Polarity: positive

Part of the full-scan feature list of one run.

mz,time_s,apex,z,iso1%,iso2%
223.986,832,2.6e1,-,-,-
839.425,834,2.3e1,-,-,-
338.266,836,2.0e1,-,-,-
143.963,836,5.7e1,-,-,-
418.217,836,1.6e1,-,-,-
143.959,837,5.4e1,-,-,-
113.017,837,3.5e1,-,-,-
245.873,837,2.0e1,-,-,-
112.521,838,3.3e1,-,-,-
141.956,838,2.1e1,-,-,-
417.221,838,4.1e1,-,-,-
186.980,838,3.5e1,-,-,-
599.371,840,2.8e1,-,-,-
435.226,840,2.1e1,-,-,-
633.365,840,1.9e1,-,-,-
616.351,840,1.5e1,-,-,-
338.254,841,1.7e1,-,-,-
550.352,841,1.5e1,-,-,-
600.368,841,1.4e1,-,-,-
243.877,842,4.5e1,-,-,-
115.969,842,2.9e1,-,-,-
141.983,842,4.9e1,-,-,-
457.202,842,2.4e1,-,-,-
184.983,843,7.2e1,-,-,-
140.998,843,4.3e1,-,-,-
223.982,843,2.3e1,-,-,-
158.960,843,1.9e1,-,-,-
485.076,844,2.6e1,-,-,-
142.988,844,2.3e1,-,-,-
143.960,845,4.8e1,-,-,-
245.219,845,3.5e1,-,-,-
355.264,846,5.5e1,-,-,-
182.963,846,4.7e1,-,-,-
397.353,847,1.7e1,-,-,-
137.966,847,1.5e1,-,-,-
374.281,848,5.8e1,1,25,-
110.021,848,1.6e1,-,-,-
261.215,849,5.1e1,-,-,-
333.133,849,3.8e1,-,-,-
165.990,849,1.5e1,-,-,-
600.369,850,2.3e1,-,-,-
243.882,851,3.6e1,-,-,-
599.383,851,3.3e1,-,-,-
165.984,851,1.5e1,-,-,-
311.241,852,3.4e1,-,-,-
113.019,852,3.2e1,-,-,-
141.990,852,2.5e1,-,-,-
386.166,853,2.7e1,-,-,-
867.233,853,2.4e1,-,-,-
271.078,853,7.3e1,-,-,-
383.176,853,1.7e1,-,-,-
117.965,853,1.4e1,-,-,-
740.865,854,5.0e1,-,-,-
806.323,854,3.0e1,-,-,-
769.322,854,2.7e1,-,-,-
271.182,854,5.2e1,-,-,-
815.316,854,4.8e1,-,-,-
756.462,854,4.4e1,1,59,-
767.313,854,4.2e1,1,65,-
707.342,854,3.8e1,-,-,-
694.401,854,3.7e1,-,-,-
814.316,854,3.5e1,-,-,-
448.237,854,2.9e1,-,-,-
186.977,854,2.9e1,-,-,-
764.337,854,2.8e1,-,-,-
815.330,855,4.1e1,-,-,-
385.670,855,2.9e1,-,-,-
352.297,855,2.8e1,-,-,-
433.212,856,4.6e1,-,-,-
649.347,856,2.7e1,1,52,-
145.957,856,2.1e1,-,-,-
694.425,856,2.1e1,-,-,-
317.198,856,2.4e1,-,-,-
101.012,856,1.5e1,-,-,-
143.960,857,5.3e1,-,-,-
417.218,857,3.1e1,-,-,-
539.156,857,3.0e1,-,-,-
115.968,857,2.1e1,-,-,-
620.563,857,1.4e1,-,-,-
767.326,857,5.0e1,1,41,-
383.231,857,4.3e1,-,-,-
335.240,857,3.9e1,-,-,-
581.350,858,5.1e1,-,-,-
141.986,858,4.2e1,-,-,-
352.304,858,3.6e1,-,-,-
597.349,858,2.8e1,-,-,-
355.266,858,2.5e1,-,-,-
839.416,858,2.0e1,-,-,-
867.215,858,1.4e1,-,-,-
573.355,858,5.8e1,-,-,-
673.382,858,4.1e1,-,-,-
583.378,859,2.8e1,-,-,-
140.994,859,4.9e1,-,-,-
539.153,859,4.5e1,-,-,-
142.992,860,1.9e1,-,-,-
270.080,861,1.7e1,-,-,-
223.984,862,2.9e1,-,-,-
145.953,862,2.6e1,-,-,-
144.986,863,1.5e1,-,-,-
100.016,863,1.7e1,-,-,-
541.155,864,3.0e1,-,-,-
443.308,864,1.6e1,-,-,-
613.177,865,2.2e1,-,-,-
552.523,865,1.5e1,-,-,-
485.260,865,2.2e1,-,-,-
466.406,865,1.5e1,-,-,-
311.246,866,4.6e1,-,-,-
467.239,866,3.0e1,-,-,-
615.357,866,1.7e1,-,-,-
245.869,866,1.7e1,-,-,-
448.219,867,2.8e1,-,-,-
632.548,867,1.6e1,-,-,-
101.073,867,2.6e1,-,-,-
100.019,867,1.8e1,-,-,-
270.087,868,2.9e1,-,-,-
182.962,869,3.6e1,-,-,-
284.900,869,2.7e1,-,-,-
506.214,869,2.1e1,-,-,-
291.602,869,1.8e1,-,-,-
367.168,870,5.4e1,-,-,-
112.520,870,3.6e1,-,-,-
352.302,870,3.0e1,-,-,-
543.154,870,2.7e1,-,-,-
245.871,870,2.3e1,-,-,-
338.329,870,1.7e1,-,-,-
615.356,870,1.5e1,-,-,-
520.452,871,1.8e1,-,-,-
614.176,872,1.4e1,-,-,-
145.959,872,2.5e1,-,-,-
142.990,872,2.0e1,-,-,-
508.450,872,1.7e1,-,-,-
331.276,872,1.6e1,-,-,-
286.889,872,1.6e1,-,-,-
223.984,873,2.6e1,-,-,-
184.981,873,7.0e1,-,-,-
613.173,873,2.9e1,-,-,-
582.552,873,1.4e1,-,-,-
141.985,874,4.3e1,-,-,-
508.229,874,3.1e1,-,-,-
564.500,874,2.0e1,-,-,-
165.992,874,1.7e1,-,-,-
506.443,874,1.6e1,-,-,-
245.875,874,2.4e1,-,-,-
634.585,874,1.8e1,-,-,-
468.416,874,1.4e1,-,-,-
270.082,875,2.7e1,-,-,-
576.507,875,1.8e1,-,-,-
478.415,875,1.6e1,-,-,-
165.986,875,1.6e1,-,-,-
536.467,875,1.8e1,-,-,-
506.220,876,2.5e1,-,-,-
494.428,876,2.0e1,-,-,-
485.252,877,3.1e1,-,-,-
337.255,877,2.0e1,-,-,-
550.487,877,1.6e1,-,-,-
691.382,877,2.0e1,-,-,-
615.166,877,1.7e1,-,-,-
543.168,878,2.8e1,-,-,-
143.962,878,6.7e1,-,-,-
578.522,878,2.1e1,-,-,-
588.497,878,1.4e1,-,-,-
541.161,879,6.2e1,-,-,-
552.501,879,1.7e1,-,-,-
321.175,879,1.6e1,-,-,-
613.161,879,2.3e1,-,-,-
520.442,879,1.9e1,-,-,-
636.605,879,1.5e1,-,-,-
655.287,880,5.5e1,-,-,-
367.608,880,3.7e1,-,-,-
724.324,880,3.6e1,-,-,-
388.112,880,3.5e1,-,-,-
780.183,880,3.1e1,-,-,-
245.876,880,2.6e1,-,-,-
468.427,880,1.7e1,-,-,-
737.308,880,3.5e1,-,-,-
270.081,880,2.8e1,-,-,-
223.987,880,2.4e1,-,-,-
384.164,881,2.5e1,-,-,-
506.226,881,2.7e1,-,-,-
271.085,881,2.2e1,-,-,-
506.446,881,2.0e1,-,-,-
431.205,881,1.8e1,-,-,-
466.230,882,4.1e1,-,-,-
767.366,882,2.0e1,-,-,-
547.364,882,3.1e1,-,-,-
543.160,882,2.3e1,-,-,-
141.981,883,5.0e1,-,-,-
383.667,883,1.9e1,-,-,-
546.477,883,1.8e1,-,-,-
466.415,883,1.7e1,-,-,-
448.221,883,4.3e1,-,-,-
613.170,883,2.9e1,-,-,-
145.959,883,2.4e1,-,-,-
508.438,883,2.4e1,-,-,-
532.440,883,2.0e1,-,-,-
110.019,884,1.9e1,-,-,-
480.419,884,1.9e1,-,-,-
270.084,884,3.7e1,-,-,-
520.463,884,2.2e1,-,-,-
692.390,884,2.1e1,-,-,-
